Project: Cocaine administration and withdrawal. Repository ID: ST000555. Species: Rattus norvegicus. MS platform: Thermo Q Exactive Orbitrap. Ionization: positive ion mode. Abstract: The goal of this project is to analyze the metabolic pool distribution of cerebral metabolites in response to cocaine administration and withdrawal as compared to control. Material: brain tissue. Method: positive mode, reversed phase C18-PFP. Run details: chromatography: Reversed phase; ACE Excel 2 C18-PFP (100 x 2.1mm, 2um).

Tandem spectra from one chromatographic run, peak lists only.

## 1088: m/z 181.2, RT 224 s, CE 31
Product m/z	I(rel)
133.2	57
134.1	100
135.1	23

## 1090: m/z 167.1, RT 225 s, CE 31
Product m/z	I(rel)
120.1	100
121.2	18
123.2	4
134.9	33
138.1	7
139.2	7
148.0	6
149.1	20
150.1	30

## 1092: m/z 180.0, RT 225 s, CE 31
Product m/z	I(rel)
119.2	5
121.0	9
132.1	19
133.2	87
134.1	83
135.1	17
161.1	47
162.3	21
163.1	100

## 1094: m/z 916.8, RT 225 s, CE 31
Product m/z	I(rel)
416.3	8
516.2	10
527.0	5
543.3	5
544.2	6
551.2	8
561.4	7
562.2	13
579.1	18
580.1	5
633.1	13
642.3	19
672.2	8
689.3	19
690.2	36
691.3	10
698.7	24
699.4	6
707.2	56
708.4	14
723.8	7
743.5	33
744.2	30
748.2	10
800.2	100
801.3	17
827.3	7
835.1	32
842.6	19
843.3	42
848.4	14
849.2	97
850.2	18
850.8	7
884.9	13
885.6	26

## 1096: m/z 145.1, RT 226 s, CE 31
Product m/z	I(rel)
85.1	100
86.1	7
103.1	5
127.0	56

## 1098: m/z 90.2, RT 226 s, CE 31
Product m/z	I(rel)
60.9	9
61.9	59
72.1	100
73.2	7

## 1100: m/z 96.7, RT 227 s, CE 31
Product m/z	I(rel)
55.0	13
69.2	35
79.1	100
81.0	6

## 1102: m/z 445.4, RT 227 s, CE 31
Product m/z	I(rel)
229.6	4
251.5	6
273.6	6
295.4	6
428.3	100
436.7	49

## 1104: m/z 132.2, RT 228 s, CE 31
Product m/z	I(rel)
86.1	100

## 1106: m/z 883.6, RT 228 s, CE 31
Product m/z	I(rel)
627.5	6
633.6	17
669.0	8
677.6	100
678.7	20
725.2	5
732.6	26
733.5	4
788.9	8
789.5	6
826.6	5
832.5	10
834.0	32
872.8	5

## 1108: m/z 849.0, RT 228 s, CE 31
Product m/z	I(rel)
335.2	15
416.2	17
534.2	12
543.1	16
544.2	26
551.1	18
561.3	21
562.1	25
563.2	11
579.2	63
580.3	14
633.0	40
633.7	39
642.2	95
643.1	14
645.2	9
655.5	16
672.2	25
673.2	13
689.2	42
690.3	67
691.3	24
698.5	98
699.3	94
707.2	100
708.2	33
709.3	9
748.2	37
749.0	10
767.3	43
767.9	25
783.7	27
804.5	15
827.4	28
836.9	64
837.6	34

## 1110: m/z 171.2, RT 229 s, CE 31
Product m/z	I(rel)
72.1	12
89.1	100

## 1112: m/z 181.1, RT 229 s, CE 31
Product m/z	I(rel)
132.3	5
133.2	63
134.1	100
135.1	23
149.1	13

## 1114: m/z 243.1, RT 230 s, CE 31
Product m/z	I(rel)
172.1	100
173.2	11
198.1	71
199.3	14
200.1	66
201.1	8
216.1	14
226.0	25
243.1	15

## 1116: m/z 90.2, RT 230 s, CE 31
Product m/z	I(rel)
61.8	51
72.1	100
73.2	6

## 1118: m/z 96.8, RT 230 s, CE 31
Product m/z	I(rel)
55.0	55
67.1	14
68.2	12
69.2	100
79.1	39
97.0	68

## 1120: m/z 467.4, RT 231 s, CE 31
Product m/z	I(rel)
221.2	5
229.6	9
251.7	11
273.6	14
295.6	7
317.6	5
414.7	7
436.7	5
450.2	100
450.8	21
458.7	50

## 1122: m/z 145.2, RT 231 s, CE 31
Product m/z	I(rel)
85.1	100
86.1	7
99.1	7
103.1	5
127.0	62

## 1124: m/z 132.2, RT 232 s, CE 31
Product m/z	I(rel)
86.1	100

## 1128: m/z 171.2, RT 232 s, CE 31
Product m/z	I(rel)
72.1	12
89.1	100
124.1	5
125.1	12
135.1	6
153.1	15
154.2	5

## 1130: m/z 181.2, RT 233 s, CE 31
Product m/z	I(rel)
133.2	62
134.1	100
135.1	26
149.0	9
162.0	4

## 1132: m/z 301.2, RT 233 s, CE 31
Product m/z	I(rel)
133.2	76
134.1	100
271.2	12

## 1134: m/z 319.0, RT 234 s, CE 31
Product m/z	I(rel)
141.2	36
151.2	19
188.2	31
220.1	13
231.2	9
234.2	10
244.3	8
245.4	10
258.2	8
259.3	17
260.2	11
261.3	23
262.4	15
263.3	20
271.5	13
272.2	40
273.2	17
274.2	12
275.2	10
276.0	11
277.1	11
287.0	14
288.1	27
289.0	9
290.2	11
291.4	16
292.1	14
298.1	8
299.2	30
300.2	82
301.3	100
302.2	21
303.0	10
305.3	14
310.0	13
319.3	11

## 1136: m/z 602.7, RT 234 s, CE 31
Product m/z	I(rel)
298.3	15
300.3	19
301.1	71
302.1	100
303.0	21
304.3	12
433.2	22
434.4	19
436.2	12
457.8	13
468.3	18
469.4	12
490.3	17
521.7	15
524.7	21
528.9	15
539.1	13
541.0	16
545.7	15
553.8	18
555.3	44
556.3	16
557.5	16
570.5	19
571.5	43
572.6	27
573.6	47
574.4	23
575.3	19
578.3	13
580.0	15
583.4	51
584.4	36
585.4	45
594.7	24
603.0	14

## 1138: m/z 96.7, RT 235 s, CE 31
Product m/z	I(rel)
55.2	50
65.3	10
66.1	7
66.9	13
69.1	100
70.0	4
79.2	48

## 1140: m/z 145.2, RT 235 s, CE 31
Product m/z	I(rel)
85.1	100
86.1	6
99.2	4
103.2	5
127.0	55

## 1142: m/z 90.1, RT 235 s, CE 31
Product m/z	I(rel)
61.3	6
62.0	33
72.0	100
73.2	5

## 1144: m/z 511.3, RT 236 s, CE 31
Product m/z	I(rel)
177.0	4
221.1	7
229.6	12
243.0	5
251.5	16
265.0	5
273.6	12
295.6	12
317.7	7
458.7	9
480.8	12
493.6	5
494.3	100
502.7	5

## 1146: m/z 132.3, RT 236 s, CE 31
Product m/z	I(rel)
86.1	100

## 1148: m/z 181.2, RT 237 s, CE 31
Product m/z	I(rel)
133.1	61
134.1	100
135.1	24
149.0	8

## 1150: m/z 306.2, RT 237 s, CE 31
Product m/z	I(rel)
201.1	5
228.1	5
242.1	5
260.2	9
288.1	100
289.2	10

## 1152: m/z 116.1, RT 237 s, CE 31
Product m/z	I(rel)
70.1	100
84.2	6

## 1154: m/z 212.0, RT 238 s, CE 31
Product m/z	I(rel)
94.9	5
109.2	6
111.2	7
113.1	6
123.1	5
125.2	6
127.1	5
135.1	4
137.2	7
141.2	8
149.2	45
150.1	10
151.2	14
152.1	16
153.1	6
154.1	4
155.1	4
165.2	15
166.1	41
167.2	16
168.2	7
169.2	11
175.1	8
177.1	8
179.1	15
180.1	16
181.1	8
182.4	7
183.1	27
184.2	18
185.1	12
193.1	100
194.0	81
195.0	36
203.0	4

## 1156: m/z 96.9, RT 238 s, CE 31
Product m/z	I(rel)
55.0	14
67.1	5
68.1	35
69.0	100
79.2	53

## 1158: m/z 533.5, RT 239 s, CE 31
Product m/z	I(rel)
177.1	6
207.6	4
221.2	11
229.5	13
243.2	5
251.5	19
273.4	16
295.7	11
317.5	9
339.6	6
471.9	7
480.8	16
502.9	15
516.3	100
524.7	7

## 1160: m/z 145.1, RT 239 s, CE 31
Product m/z	I(rel)
85.1	100
86.2	6
99.2	4
103.2	4
127.1	51

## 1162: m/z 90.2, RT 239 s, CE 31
Product m/z	I(rel)
61.2	13
62.0	43
72.1	100
73.0	6

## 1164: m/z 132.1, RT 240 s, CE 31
Product m/z	I(rel)
86.1	100

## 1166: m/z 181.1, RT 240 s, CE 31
Product m/z	I(rel)
133.2	63
134.1	100
135.1	24
149.0	11
163.1	4

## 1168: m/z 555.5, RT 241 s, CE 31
Product m/z	I(rel)
177.2	10
199.1	5
207.6	7
221.1	15
229.6	18
243.1	9
251.6	26
265.2	7
273.7	24
295.0	5
295.7	19
309.0	6
317.6	13
339.6	7
353.0	5
397.1	4
405.6	4
449.9	4
471.5	5
493.9	11
502.9	21
516.5	4
524.7	23
525.3	6
538.1	100
538.8	35
